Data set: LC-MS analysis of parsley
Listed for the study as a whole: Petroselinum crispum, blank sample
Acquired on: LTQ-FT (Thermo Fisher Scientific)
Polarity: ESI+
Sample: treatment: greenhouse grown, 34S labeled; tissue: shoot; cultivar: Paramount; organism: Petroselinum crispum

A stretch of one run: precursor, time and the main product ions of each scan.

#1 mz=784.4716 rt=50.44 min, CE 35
235.0005	200
278.9967	252
322.9857	186
367.0223	202
411.0606	134
454.8797	97
498.9680	70
543.0147	82
630.9658	107
706.6801	41
748.3250	88
749.0571	999

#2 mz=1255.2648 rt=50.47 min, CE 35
485.0924	441
675.2251	276
713.5397	560
821.1224	491
899.0977	999
1092.4438	336
1122.9219	634
1226.5305	659

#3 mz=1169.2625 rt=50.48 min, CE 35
608.7953	684
635.0618	662
948.0029	851
1035.4875	293
1037.3440	763
1133.3663	717
1150.4763	999

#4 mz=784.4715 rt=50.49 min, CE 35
235.0862	121
235.9748	58
278.9023	97
280.0718	71
322.9875	135
324.1179	54
366.4471	48
367.1560	87
368.1390	93
411.2213	79
412.0200	73
455.0358	54
455.9885	59
499.0914	46
500.0470	74
631.8329	101
664.0488	40
707.6205	42
749.2264	223
750.0836	999

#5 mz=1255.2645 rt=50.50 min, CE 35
404.4359	999
695.8914	447
1035.3755	941
1054.2456	998
1092.4022	723
1169.1666	503

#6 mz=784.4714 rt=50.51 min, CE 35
234.8876	148
236.0168	57
278.9183	180
279.9128	97
322.9131	98
323.9695	83
366.7776	94
367.9717	120
411.0941	64
412.0796	60
455.9915	86
499.6668	63
631.9374	67
749.3679	330
750.1820	999

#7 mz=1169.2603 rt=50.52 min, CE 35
536.8873	590
1004.2809	515
1039.1036	308
1083.2595	999
1122.6733	269

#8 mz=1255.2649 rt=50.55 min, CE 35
806.4510	999
1022.4404	808
1201.1431	263

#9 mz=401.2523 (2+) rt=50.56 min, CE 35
127.0493	101
135.0610	51
167.3134	68
230.9702	74
249.2296	50
259.0290	68
274.3735	83
277.0592	69
278.3776	59
287.4475	116
308.9879	180
314.6016	68
315.3464	54
327.2134	87
336.3682	44
340.6700	49
343.1696	169
351.2035	49
355.2070	349
356.3543	97
357.6593	102
360.2404	232
365.1724	78
368.9843	64
374.4017	101
383.1767	999
384.2069	214
385.4169	54
386.2167	92
452.0556	64
490.9654	81

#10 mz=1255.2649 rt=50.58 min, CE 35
630.4730	255
633.6428	186
786.9453	293
966.0704	390
1226.0100	298
1237.3787	999

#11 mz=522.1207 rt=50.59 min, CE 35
271.1263	527
272.0660	999
273.0734	669
274.1333	606
434.1017	116
435.2823	156
436.0866	402
478.0962	96
504.1211	87

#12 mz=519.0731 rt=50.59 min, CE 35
271.0507	999
433.0230	224
475.1653	42

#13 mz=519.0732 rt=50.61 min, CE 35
271.0262	999
433.0350	224

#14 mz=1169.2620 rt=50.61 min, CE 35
673.5444	675
695.4465	425
994.4387	429
995.9241	220
1005.9979	515
1041.4253	999
1126.5397	621

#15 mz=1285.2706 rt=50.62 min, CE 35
942.7227	439
1021.4840	402
1108.7485	507
1240.4506	542
1266.3973	543
1267.2131	999

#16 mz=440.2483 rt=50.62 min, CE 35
201.2094	52
241.2624	94
249.2121	127
256.0996	167
265.1253	68
314.0731	123
319.9458	192
342.2678	135
356.1897	57
376.7585	185
378.6528	47
380.4557	526
404.0393	83
410.3922	88
412.0121	210
422.3291	999
423.0785	123

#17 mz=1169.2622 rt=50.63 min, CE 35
655.4274	999
1107.4459	838

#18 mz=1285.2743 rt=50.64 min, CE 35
567.0334	345
614.2758	403
903.6429	688
1020.7103	396
1077.0995	744
1104.5779	843
1109.2743	655
1198.2666	909
1222.2810	999
1241.6333	288

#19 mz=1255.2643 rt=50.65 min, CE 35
1107.1847	450
1133.7939	650
1181.3831	746
1202.5002	999

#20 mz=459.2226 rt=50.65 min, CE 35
133.1473	48
134.9837	87
175.0787	232
193.1716	294
211.1021	999
313.3189	40
397.2533	60
423.2203	93
431.8723	124
441.2635	172
442.0549	93

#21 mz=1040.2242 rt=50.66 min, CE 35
482.2904	122
539.2090	84
552.9508	91
592.0873	69
715.3028	394
730.4128	69
875.7321	122
877.2665	999
878.2413	248
996.4108	782
1022.6042	419

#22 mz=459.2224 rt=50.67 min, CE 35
131.0541	103
134.9494	582
175.0338	427
177.0409	104
210.9972	999
233.1057	65
265.2027	71
288.8745	108
296.9983	96
298.1415	48
299.2296	40
306.1958	73
363.3318	125
365.3799	74
395.1250	81
397.0402	65
415.2158	231
417.2259	91
423.1346	129
427.2174	77
431.0192	56
440.4839	73
441.2444	802

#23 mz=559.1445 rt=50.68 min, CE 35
211.8692	91
226.0665	145
256.1685	67
271.3209	97
382.3739	113
383.0916	67
393.2996	79
397.4066	163
405.2557	499
406.3525	90
439.4514	103
449.7213	306
457.1898	90
458.3575	61
459.2123	103
495.3136	109
497.9319	108
500.4532	157
510.3224	151
514.3953	73
515.0126	228
530.4052	214
540.6426	211
541.5100	999
549.3354	295

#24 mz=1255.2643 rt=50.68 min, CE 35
882.5398	219
1093.8479	611
1134.4640	609
1182.4661	423
1212.0394	999
1213.8059	281
1224.2310	195

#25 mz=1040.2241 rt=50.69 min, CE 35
521.0641	177
522.2834	236
643.7399	129
706.7601	447
715.9098	192
739.4312	301
774.2512	129
863.5331	795
864.2268	603
877.3898	385
892.2576	999
910.3035	208
920.4552	208
996.4285	387
1022.2148	430

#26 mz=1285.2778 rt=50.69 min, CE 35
943.0103	264
978.5330	597
1150.3246	999
1266.7754	239

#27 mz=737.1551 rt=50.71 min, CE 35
271.0389	647
519.1855	109
561.1765	52
605.1096	999
651.0665	49

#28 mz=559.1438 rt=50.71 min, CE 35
188.1978	62
190.8655	102
271.3087	228
297.0980	92
311.0807	111
329.3190	145
345.2443	53
347.2928	49
369.0320	100
372.1413	45
378.0290	67
379.2456	146
388.0117	93
393.0271	122
397.0899	186
405.2130	401
406.2787	61
411.1747	49
429.3036	259
431.1681	105
454.9523	94
463.3190	175
468.6608	115
472.2192	80
473.0497	175
499.0175	186
512.1492	94
514.2961	999
515.2369	449
517.3720	162
527.2700	277
530.3470	45
540.4344	236
541.3188	98
544.0772	58
545.1409	93

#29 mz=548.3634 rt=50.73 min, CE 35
190.8327	107
234.9683	66
278.7339	87
322.9292	98
366.8267	68
429.0914	46
512.1542	62
530.4304	999
531.2534	465

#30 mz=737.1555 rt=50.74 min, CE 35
271.0935	655
519.1050	144
561.1878	49
605.0866	999
651.0529	50

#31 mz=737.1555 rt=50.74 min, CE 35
271.1124	664
272.0795	119
519.1168	130
520.0464	44
561.0773	53
605.0941	999
606.0653	356
651.0421	48

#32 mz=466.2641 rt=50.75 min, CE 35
136.9989	130
147.0459	154
192.2316	200
200.8979	108
218.1288	52
227.8283	104
245.1797	62
256.0635	159
258.0916	57
258.8413	67
269.1764	52
272.0612	204
287.9881	52
291.3127	165
294.0462	86
295.0088	722
297.2733	207
304.2477	179
316.9341	442
343.1497	67
375.2012	98
379.3522	62
381.3727	82
395.3944	67
398.7264	72
403.4064	139
404.3256	83
407.3612	157
412.2550	62
422.3771	238
430.3660	294
431.3333	83
438.1012	197
445.3484	173
448.0715	987
448.9162	999

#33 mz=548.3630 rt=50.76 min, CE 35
235.0080	105
278.9071	99
309.2424	46
322.9074	101
366.8060	82
410.9522	68
429.2792	53
530.3819	999
531.2516	435

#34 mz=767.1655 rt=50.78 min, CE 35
258.0887	42
301.1221	999
463.1561	42
519.1497	50
549.1561	523
635.1226	70
681.1030	169

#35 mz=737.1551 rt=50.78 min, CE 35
271.0756	788
272.0649	178
519.0685	163
520.1882	82
561.0986	49
605.1254	999
606.0822	439
651.0709	64

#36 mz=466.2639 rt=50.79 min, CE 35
137.1397	233
162.9439	41
167.9185	44
179.9416	42
258.2812	75
258.9498	154
286.2440	131
287.0335	51
295.0047	801
317.1633	142
335.0129	42
408.1924	60
431.2719	41
447.9400	143
448.6724	999

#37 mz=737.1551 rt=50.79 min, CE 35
271.0503	633
272.0833	393
273.1362	249
519.0576	69
520.0596	134
521.1098	190
563.2376	45
605.2529	263
606.2153	476
607.2115	999
653.2045	78

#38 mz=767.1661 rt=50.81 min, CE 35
258.1302	48
301.0809	999
463.0018	47
519.2613	44
549.0801	537
635.0720	77
681.0880	166

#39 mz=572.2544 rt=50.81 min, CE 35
212.9041	76
230.9933	641
242.8352	45
249.0603	437
261.0625	67
273.1259	56
284.9667	59
303.0743	133
320.9182	62
342.9554	215
360.1720	102
360.9686	433
371.2274	56
388.9363	687
406.0359	116
406.8829	999
423.9088	76
424.7665	957
554.2556	60

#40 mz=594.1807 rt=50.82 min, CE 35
271.2869	52
351.2377	59
367.1022	55
394.9565	999
432.7170	43
538.3892	45
541.1382	70
558.2476	609
559.0760	321
566.2073	80
571.4592	48
575.7093	146
576.3374	167
